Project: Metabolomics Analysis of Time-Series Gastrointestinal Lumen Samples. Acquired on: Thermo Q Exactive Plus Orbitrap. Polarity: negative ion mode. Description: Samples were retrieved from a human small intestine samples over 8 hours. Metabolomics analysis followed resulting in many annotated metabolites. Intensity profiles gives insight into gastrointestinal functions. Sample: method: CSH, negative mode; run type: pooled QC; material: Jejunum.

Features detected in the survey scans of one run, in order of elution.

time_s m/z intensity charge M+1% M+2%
763 593.0195 9.1e5 - - -
763 413.0020 8.7e5 - - -
763 495.0052 7.9e5 - - -
763 330.9990 7.1e5 - - -
763 263.0118 5.6e5 - - -
763 579.0034 5.6e5 - - -
763 256.0822 5.2e5 - - -
763 398.9816 5.0e5 - - -
763 574.9925 4.4e5 - - -
763 316.9779 4.1e5 - - -
763 656.9956 3.9e5 - - -
763 410.9862 3.9e5 - - -
763 562.9900 3.7e5 - - -
763 492.9896 2.9e5 - - -
763 642.9801 2.8e5 - - -
763 294.0775 1.1e5 - - -
763 236.9704 8.5e5 - - -
763 156.9796 8.5e5 - - -
763 181.0081 3.5e5 - - -
763 478.9739 2.7e5 - - -
763 135.0344 2.4e5 - - -
763 347.0102 1.7e5 - - -
763 201.0243 1.0e5 - - -
764 115.9192 9.6e5 - - -
764 344.1345 4.2e5 - - -
764 564.9872 1.8e5 - - -
764 156.9892 1.1e5 - - -
764 116.9270 5.2e5 - - -
764 114.9347 3.5e5 - - -
764 123.9006 2.3e5 - - -
764 157.0856 1.5e5 - - -
764 383.1735 1.4e5 - - -
765 186.0380 1.9e5 - - -
765 211.2256 1.7e5 - - -
765 393.2837 1.7e5 - - -
765 264.0158 1.2e5 - - -
765 213.0889 1.3e5 - - -
765 142.0107 1.0e5 - - -
766 144.0264 1.1e5 - - -
766 116.9329 2.5e5 - - -
